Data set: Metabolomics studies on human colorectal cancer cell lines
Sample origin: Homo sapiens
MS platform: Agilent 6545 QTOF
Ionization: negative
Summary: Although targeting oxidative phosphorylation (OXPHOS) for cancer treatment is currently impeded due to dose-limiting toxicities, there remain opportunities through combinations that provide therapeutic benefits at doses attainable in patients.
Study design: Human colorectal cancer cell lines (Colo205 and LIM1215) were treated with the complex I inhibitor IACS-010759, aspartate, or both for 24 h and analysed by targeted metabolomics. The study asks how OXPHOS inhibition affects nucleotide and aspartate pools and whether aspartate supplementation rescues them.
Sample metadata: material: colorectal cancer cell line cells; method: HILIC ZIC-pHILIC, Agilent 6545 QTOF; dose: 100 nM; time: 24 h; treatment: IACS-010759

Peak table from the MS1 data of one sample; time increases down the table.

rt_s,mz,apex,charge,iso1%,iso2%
1715,234.939,5.0e3,-,-,-
1715,138.935,3.4e3,-,-,-
1715,214.931,2.5e3,-,-,-
1716,370.889,2.3e3,-,-,-
1718,189.032,3.6e3,-,-,-
1718,310.922,7.0e3,-,-,-
1719,325.540,2.5e3,-,-,-
1720,120.053,4.9e3,-,-,-
1720,603.988,2.3e3,-,-,-
1720,156.959,4.9e3,-,-,-
1720,102.056,2.1e3,-,-,-
1721,233.038,3.0e3,-,-,-
1721,312.899,2.8e3,-,-,-
1722,326.050,2.7e3,-,-,-
1722,262.146,2.7e3,-,-,-
1723,313.930,4.4e3,-,-,-
1723,224.020,2.6e3,-,-,-
1723,117.928,2.3e3,-,-,-
1724,116.942,8.9e3,-,-,-
1724,61.989,5.3e3,-,-,-
1724,188.997,4.2e3,-,-,-
1724,93.047,4.0e3,-,-,-
1724,138.985,3.3e3,-,-,-
1724,61.999,2.7e3,-,-,-
1724,179.009,2.5e3,-,-,-
1724,208.934,1.0e4,-,-,-
1724,223.188,9.7e3,-,-,-
1724,361.999,9.5e3,-,-,-
1724,238.995,9.4e3,-,-,-
1724,288.994,9.1e3,-,-,-
1724,467.139,9.0e3,1,33,-
1724,93.035,8.4e3,-,-,-
1724,350.859,7.9e3,-,-,-
1724,267.179,7.6e3,-,-,-
1724,181.006,7.5e3,-,-,-
1724,131.006,7.1e3,-,-,-
1724,244.985,7.0e3,-,-,-
1724,441.124,6.6e3,1,42,-
1724,338.992,6.5e3,-,-,-
1724,176.912,6.3e3,-,-,-
1724,293.196,5.9e3,-,-,-
1724,362.021,5.7e3,-,-,-
1724,178.994,5.1e3,-,-,-
1724,192.911,4.8e3,-,-,-
1724,350.881,4.7e3,-,-,-
1724,273.902,4.5e3,-,-,-
1724,139.999,4.4e3,-,-,-
1724,210.930,4.4e3,-,-,-
1724,99.926,4.2e3,-,-,-
1724,414.124,4.1e3,-,-,-
1724,426.082,4.1e3,-,-,-
1724,199.006,4.0e3,-,-,-
1724,388.990,3.8e3,-,-,-
1724,92.996,3.7e3,-,-,-
1724,334.543,3.5e3,-,-,-
1724,128.998,3.4e3,-,-,-
1724,200.985,3.3e3,-,-,-
1724,306.076,2.9e3,-,-,-
1724,527.044,2.7e3,-,-,-
1724,159.892,2.6e3,-,-,-
1724,334.565,2.4e3,-,-,-
1724,199.024,2.3e3,-,-,-
1724,380.974,2.3e3,-,-,-
1725,240.160,9.7e3,-,-,-
1725,466.866,8.1e3,-,-,-
1725,388.967,7.5e3,-,-,-
1725,294.981,6.8e3,-,-,-
1725,286.911,6.3e3,-,-,-
1725,240.179,5.1e3,-,-,-
1725,208.951,4.2e3,-,-,-
1725,441.147,4.2e3,-,-,-
1725,172.007,4.1e3,-,-,-
1725,545.104,3.9e3,-,-,-
1725,466.891,3.8e3,-,-,-
1725,222.983,3.6e3,-,-,-
1725,376.856,3.6e3,-,-,-
1725,245.004,3.6e3,-,-,-
1725,322.976,3.5e3,-,-,-
1725,288.907,3.3e3,-,-,-
1726,551.821,7.8e3,-,-,-
1726,587.853,6.5e3,-,-,-
1726,485.902,6.3e3,-,-,-
1726,400.862,5.1e3,-,-,-
1726,388.912,5.1e3,-,-,-
1726,438.964,4.0e3,-,-,-
1726,528.872,3.8e3,-,-,-
1726,276.930,3.6e3,-,-,-
1726,418.873,3.2e3,-,-,-
1726,199.954,3.1e3,-,-,-
1726,508.811,2.9e3,-,-,-
1726,372.972,2.8e3,-,-,-
1726,810.843,2.7e3,-,-,-
1726,200.952,2.6e3,-,-,-
1726,265.155,2.2e3,-,-,-
1726,614.837,1.0e4,1,51,-
1726,648.816,9.8e3,1,52,43
1726,655.796,9.7e3,-,-,-
1726,681.792,9.5e3,-,-,-
1726,606.854,9.4e3,-,-,-
1726,560.805,9.3e3,1,51,-
